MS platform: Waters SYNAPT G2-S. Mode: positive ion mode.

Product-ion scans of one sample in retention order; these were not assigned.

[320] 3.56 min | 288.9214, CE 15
286.0469 <27>
276.1523 <49>
251.8967 <31>
250.9184 <100>
250.8414 <39>
249.8701 <31>
242.0974 <30>
232.9150 <27>
232.9028 <38>
229.8771 <58>
224.9078 <46>
224.0597 <38>
219.8620 <28>
212.8664 <54>
212.0709 <42>
211.8717 <52>
210.8740 <25>
210.8659 <37>
210.2466 <25>
203.8985 <30>
196.0577 <30>
194.8682 <32>
191.9363 <69>
184.8894 <32>
183.8708 <52>
172.9361 <27>
172.8629 <27>
158.8905 <32>
151.0860 <48>
140.9189 <27>
140.8726 <25>
127.8604 <27>
123.9557 <25>
116.9755 <41>
111.8943 <39>
108.9345 <63>

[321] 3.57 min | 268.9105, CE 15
218.8780 <33>
214.8759 <33>
213.1690 <30>
212.9408 <74>
211.8768 <46>
210.8818 <50>
210.8766 <74>
209.8776 <59>
206.9385 <74>
205.8600 <43>
204.9044 <61>
204.8989 <61>
198.8990 <48>
195.0620 <59>
194.9029 <46>
191.8508 <35>
187.8779 <35>
184.8095 <39>
171.8631 <30>
169.8704 <52>
167.8810 <30>
165.0667 <35>
165.0411 <37>
163.0414 <37>
159.0642 <38>
158.9312 <48>
156.8906 <100>
155.8607 <87>
151.9099 <52>
149.9079 <98>
140.8710 <33>
139.8822 <35>
122.9506 <32>
118.9200 <61>
112.9021 <53>
112.8969 <43>

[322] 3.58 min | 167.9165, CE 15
151.0903 <55>
139.0988 <28>
112.9592 <35>
103.1522 <100>

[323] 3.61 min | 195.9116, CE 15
190.8809 <63>
187.9315 <59>
168.0651 <63>
162.0357 <87>
158.9704 <63>
156.9627 <75>
138.9687 <55>
138.9535 <56>
138.9503 <100>
136.0457 <79>
122.9480 <67>
117.9371 <75>

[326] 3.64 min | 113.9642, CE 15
101.8621 <100>
101.1483 <50>

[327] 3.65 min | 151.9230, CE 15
145.4119 <55>
127.0531 <55>
113.9653 <45>
112.2175 <100>

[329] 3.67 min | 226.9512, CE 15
211.0096 <13>
195.9110 <13>
192.9809 <8>
190.9359 <8>
187.8288 <18>
185.8876 <12>
184.8892 <11>
176.8948 <10>
167.9246 <23>
167.9164 <63>
166.9216 <25>
164.9852 <13>
160.9219 <11>
157.8948 <15>
156.8907 <10>
151.9054 <10>
150.9168 <8>
150.9033 <10>
149.9083 <100>
149.0141 <15>
148.9062 <11>
147.9636 <12>
146.9232 <8>
142.9085 <15>
133.0780 <8>
132.9671 <8>
132.9055 <11>
132.9006 <27>

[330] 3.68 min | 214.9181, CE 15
208.1761 <100>
202.0706 <29>
201.1441 <57>
201.0437 <25>
199.1145 <29>
158.9325 <28>
155.8626 <53>
145.0997 <19>
116.9311 <23>
113.9055 <21>

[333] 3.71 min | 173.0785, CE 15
161.1437 <74>
160.0349 <100>
157.0748 <74>
151.9944 <42>
132.9044 <47>
122.9698 <66>
118.9313 <82>
113.9538 <97>
112.9550 <66>

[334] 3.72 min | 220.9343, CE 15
219.0651 <34>
187.8255 <42>
171.8846 <43>
162.1274 <37>
157.8982 <27>
151.9242 <47>
151.9160 <98>
148.9182 <20>
147.8955 <24>
140.9659 <37>
140.9232 <26>
134.8997 <26>
133.9147 <100>
133.9109 <76>

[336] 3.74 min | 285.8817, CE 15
265.9910 <5>
252.8770 <4>
251.8949 <6>
250.8386 <9>
240.8913 <6>
227.8873 <17>
227.8798 <5>
226.8655 <4>
220.9009 <4>
219.0941 <4>
212.8761 <12>
210.8728 <8>
209.8741 <100>
208.9816 <5>
207.8818 <13>
207.8653 <5>
196.8698 <10>
194.9151 <5>
193.8884 <5>
192.8728 <4>
192.8670 <8>
191.8409 <7>
191.1605 <13>
190.8769 <4>
189.1126 <5>
177.8860 <5>
172.8635 <5>
160.9142 <4>
151.8677 <4>
138.9352 <4>
135.1295 <5>
133.9048 <5>
132.8981 <7>
129.9028 <4>
128.8750 <4>
119.0368 <8>

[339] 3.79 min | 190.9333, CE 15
186.8008 <41>
149.0833 <41>
148.0115 <48>
135.0488 <51>
135.0424 <83>
132.9042 <100>
122.9719 <22>
122.9680 <53>
119.0339 <49>
108.0547 <76>
107.0498 <37>
